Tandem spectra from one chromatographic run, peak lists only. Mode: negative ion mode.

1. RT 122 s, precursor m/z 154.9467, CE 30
59.0128 = 999; 136.9360 = 23; 154.9467 = 332

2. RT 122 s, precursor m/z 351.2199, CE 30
61.9871 = 9; 96.9591 = 10; 116.9274 = 13; 254.9071 = 6; 255.2331 = 588; 269.2130 = 8; 269.2495 = 12; 271.0621 = 7; 274.8809 = 26; 292.8908 = 18; 314.8737 = 7; 332.8459 = 19; 333.2076 = 18; 351.2182 = 999

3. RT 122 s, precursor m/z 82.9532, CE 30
66.9582 = 40; 82.9532 = 999

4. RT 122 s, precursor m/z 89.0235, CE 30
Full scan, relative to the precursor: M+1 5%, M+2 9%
60.9922 = 10; 71.0128 = 16; 87.0079 = 19; 89.0235 = 999

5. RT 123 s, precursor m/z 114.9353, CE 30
59.0128 = 5; 97.9305 = 28; 114.9356 = 999

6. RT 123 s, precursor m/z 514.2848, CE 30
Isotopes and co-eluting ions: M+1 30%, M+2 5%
514.2849 = 999

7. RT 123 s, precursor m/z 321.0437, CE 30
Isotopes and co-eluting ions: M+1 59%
61.9874 = 250; 74.0238 = 512; 80.9640 = 142; 99.9249 = 246; 121.1180 = 126; 197.9508 = 450; 210.9572 = 235; 240.1598 = 217; 242.0904 = 999; 298.1473 = 134

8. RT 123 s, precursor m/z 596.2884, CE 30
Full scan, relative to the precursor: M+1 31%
513.7849 = 18; 514.2849 = 999; 536.2673 = 24

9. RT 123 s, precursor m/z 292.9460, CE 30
232.9247 = 142; 274.8812 = 999

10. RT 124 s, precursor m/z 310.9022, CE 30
232.9246 = 20; 274.8812 = 999; 292.8917 = 588

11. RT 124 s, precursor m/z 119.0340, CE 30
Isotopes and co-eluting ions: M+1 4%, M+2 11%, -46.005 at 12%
59.0128 = 262; 79.9564 = 999; 101.9233 = 345

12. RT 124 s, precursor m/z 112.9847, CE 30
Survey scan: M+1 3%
68.9948 = 999; 69.0332 = 14; 85.0286 = 34; 95.9513 = 22; 112.9846 = 64

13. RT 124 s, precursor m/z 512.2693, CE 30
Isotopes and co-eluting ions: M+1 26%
512.2691 = 999

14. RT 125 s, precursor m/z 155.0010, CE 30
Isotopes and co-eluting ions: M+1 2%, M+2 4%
58.9835 = 14; 59.0128 = 999; 136.9360 = 29

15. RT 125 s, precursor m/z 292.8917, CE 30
232.9246 = 140; 274.8811 = 999; 292.8917 = 238

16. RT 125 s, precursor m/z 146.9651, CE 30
57.9746 = 65; 61.9873 = 999; 71.0492 = 31; 80.0835 = 23; 97.9289 = 21; 121.1182 = 24; 122.0835 = 20

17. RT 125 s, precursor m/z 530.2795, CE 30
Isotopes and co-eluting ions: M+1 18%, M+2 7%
122.9748 = 41; 530.2802 = 999

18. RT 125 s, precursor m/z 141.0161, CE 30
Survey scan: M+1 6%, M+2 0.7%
50.4200 = 32; 55.1596 = 28; 59.0128 = 999; 66.3093 = 47; 88.7525 = 33; 88.7943 = 33; 104.4297 = 29; 121.4457 = 32; 122.5424 = 36; 133.4547 = 32; 137.8006 = 32; 141.0201 = 248

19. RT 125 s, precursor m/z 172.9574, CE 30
71.0128 = 12; 76.9689 = 13; 154.9467 = 999; 155.9462 = 11; 172.9575 = 146

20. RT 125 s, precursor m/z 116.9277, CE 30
71.0493 = 140; 99.9249 = 113; 116.9277 = 999

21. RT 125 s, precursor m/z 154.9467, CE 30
59.0128 = 999; 136.9359 = 21; 154.9467 = 311

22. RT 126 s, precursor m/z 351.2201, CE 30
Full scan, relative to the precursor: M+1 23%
61.9873 = 11; 96.9590 = 17; 116.9275 = 21; 117.0549 = 10; 255.2332 = 886; 269.2116 = 10; 269.2485 = 16; 274.8811 = 33; 292.8926 = 30; 314.8738 = 12; 332.8449 = 33; 333.2068 = 15; 351.2185 = 999

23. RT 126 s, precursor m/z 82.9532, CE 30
66.9582 = 37; 82.9532 = 999

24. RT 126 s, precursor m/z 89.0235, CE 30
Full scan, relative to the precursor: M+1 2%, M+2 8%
71.0128 = 26; 87.0078 = 23; 89.0235 = 999

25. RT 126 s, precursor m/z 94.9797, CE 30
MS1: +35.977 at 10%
76.9691 = 999; 79.9564 = 131; 94.9799 = 795

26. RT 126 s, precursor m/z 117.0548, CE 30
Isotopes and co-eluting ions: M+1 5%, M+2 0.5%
71.0492 = 801; 99.9249 = 646; 117.0548 = 999

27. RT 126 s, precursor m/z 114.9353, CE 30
97.9305 = 29; 114.9355 = 999

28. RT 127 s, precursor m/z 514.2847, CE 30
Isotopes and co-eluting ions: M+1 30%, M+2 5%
513.5308 = 6; 514.2851 = 999

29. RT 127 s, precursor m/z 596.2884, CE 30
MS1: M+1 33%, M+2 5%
513.7847 = 13; 514.2851 = 999; 536.2689 = 19

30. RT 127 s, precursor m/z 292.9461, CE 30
232.9248 = 147; 274.8813 = 999

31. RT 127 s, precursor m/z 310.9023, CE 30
232.9248 = 13; 274.8812 = 999; 292.8918 = 553

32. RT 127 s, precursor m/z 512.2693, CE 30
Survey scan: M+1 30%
434.8069 = 6; 512.2690 = 999

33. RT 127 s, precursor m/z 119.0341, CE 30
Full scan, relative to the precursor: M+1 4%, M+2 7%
59.0128 = 141; 79.9564 = 999; 91.0927 = 101; 101.9234 = 426

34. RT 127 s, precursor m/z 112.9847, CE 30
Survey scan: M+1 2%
68.9948 = 999; 85.0285 = 28; 95.9514 = 25; 112.9846 = 66

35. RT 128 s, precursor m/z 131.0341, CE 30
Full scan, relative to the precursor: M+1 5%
55.0177 = 90; 75.9977 = 68; 85.0650 = 544; 99.0078 = 999

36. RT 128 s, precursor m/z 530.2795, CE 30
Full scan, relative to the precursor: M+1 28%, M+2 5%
122.9749 = 36; 226.9624 = 5; 393.8504 = 6; 530.2803 = 999

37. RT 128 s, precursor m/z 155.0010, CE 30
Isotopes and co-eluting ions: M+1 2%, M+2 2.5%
58.9835 = 16; 59.0128 = 999; 136.9361 = 30

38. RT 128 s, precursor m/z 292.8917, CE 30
232.9247 = 165; 274.8813 = 999; 292.8918 = 252

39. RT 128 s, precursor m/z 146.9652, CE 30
52.9374 = 19; 57.9746 = 72; 61.9873 = 999; 85.0290 = 17; 85.8917 = 17; 100.1392 = 18; 121.1196 = 24; 125.8652 = 20; 128.0288 = 18; 137.9840 = 18

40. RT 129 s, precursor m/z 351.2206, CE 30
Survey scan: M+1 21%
61.9874 = 13; 96.9593 = 14; 116.9277 = 29; 255.2332 = 999; 269.2489 = 16; 274.8810 = 38; 292.8925 = 43; 332.8448 = 33; 351.2184 = 840

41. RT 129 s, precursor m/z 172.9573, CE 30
71.0128 = 11; 76.9689 = 11; 154.9467 = 999; 172.9574 = 144

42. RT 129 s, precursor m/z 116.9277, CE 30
71.0492 = 128; 99.9248 = 103; 116.9277 = 999

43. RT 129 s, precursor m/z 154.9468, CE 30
59.0128 = 999; 136.9359 = 30; 154.9467 = 350

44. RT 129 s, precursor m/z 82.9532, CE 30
66.9582 = 37; 82.9532 = 999

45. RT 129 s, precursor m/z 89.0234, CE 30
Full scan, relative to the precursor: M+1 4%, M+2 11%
50.9160 = 7; 60.9921 = 9; 71.0129 = 23; 79.0514 = 8; 87.0079 = 17; 89.0236 = 999

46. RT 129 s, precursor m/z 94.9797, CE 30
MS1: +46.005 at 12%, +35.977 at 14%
76.9691 = 999; 79.9564 = 75; 94.9798 = 654

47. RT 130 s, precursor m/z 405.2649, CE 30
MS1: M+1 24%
61.9874 = 43; 85.8875 = 31; 93.0297 = 29; 134.0463 = 319; 135.0439 = 39; 135.0497 = 119; 266.2007 = 30; 276.7379 = 28; 328.3204 = 30; 363.2825 = 43; 371.2593 = 101; 389.2708 = 101; 403.1078 = 30; 405.2654 = 999

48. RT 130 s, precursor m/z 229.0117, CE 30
59.0128 = 15; 61.9873 = 14; 74.0237 = 32; 79.9564 = 636; 85.0285 = 14; 99.0078 = 166; 101.0120 = 13; 129.0912 = 19; 131.0342 = 44; 149.0779 = 25; 167.1434 = 16; 185.9986 = 57; 189.0570 = 999; 199.0067 = 64

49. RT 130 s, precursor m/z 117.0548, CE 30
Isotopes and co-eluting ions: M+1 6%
71.0492 = 805; 99.9249 = 694; 117.0548 = 999

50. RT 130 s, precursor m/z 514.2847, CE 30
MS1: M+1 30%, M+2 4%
514.2849 = 999

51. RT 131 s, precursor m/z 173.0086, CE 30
71.0129 = 11; 76.9690 = 11; 154.9468 = 999; 155.9462 = 19

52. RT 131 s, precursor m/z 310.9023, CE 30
232.9248 = 14; 274.8813 = 999; 292.8919 = 538

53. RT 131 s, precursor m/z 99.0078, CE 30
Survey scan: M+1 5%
55.0179 = 701; 71.0129 = 166; 77.9568 = 20; 87.9069 = 18; 99.0079 = 999

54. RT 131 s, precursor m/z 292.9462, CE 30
232.9246 = 136; 274.8811 = 999

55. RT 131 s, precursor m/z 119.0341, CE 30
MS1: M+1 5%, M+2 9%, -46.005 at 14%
59.0128 = 146; 61.9873 = 98; 79.9564 = 999; 101.9233 = 621

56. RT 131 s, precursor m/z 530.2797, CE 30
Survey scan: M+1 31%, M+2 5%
122.9750 = 25; 393.8503 = 10; 512.7843 = 6; 530.2803 = 999

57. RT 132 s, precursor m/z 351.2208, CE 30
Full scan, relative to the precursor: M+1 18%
61.9873 = 11; 96.9591 = 11; 116.9277 = 31; 254.9067 = 13; 255.2331 = 999; 269.2489 = 15; 274.8813 = 39; 292.8918 = 32; 314.8739 = 12; 332.8456 = 30; 351.2183 = 728

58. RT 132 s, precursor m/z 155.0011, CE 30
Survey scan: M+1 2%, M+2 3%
58.9835 = 17; 59.0128 = 999; 136.9360 = 42

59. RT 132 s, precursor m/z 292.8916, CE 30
232.9246 = 121; 274.8812 = 999; 292.8917 = 238

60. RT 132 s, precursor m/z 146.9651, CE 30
57.9746 = 77; 61.9558 = 22; 61.9874 = 999; 115.8987 = 22; 122.8855 = 21; 139.9393 = 23

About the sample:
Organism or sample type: Mus musculus
Mass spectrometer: Thermo Q Exactive HF-X Orbitrap
Study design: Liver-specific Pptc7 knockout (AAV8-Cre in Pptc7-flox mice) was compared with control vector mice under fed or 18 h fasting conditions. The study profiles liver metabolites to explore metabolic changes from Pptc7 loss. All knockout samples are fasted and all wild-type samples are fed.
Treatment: fed (control)
Extract: acetonitrile/methanol/water 4/4/2
Method: HILIC negative mode
Genotype: wild type
Material: Liver
Study: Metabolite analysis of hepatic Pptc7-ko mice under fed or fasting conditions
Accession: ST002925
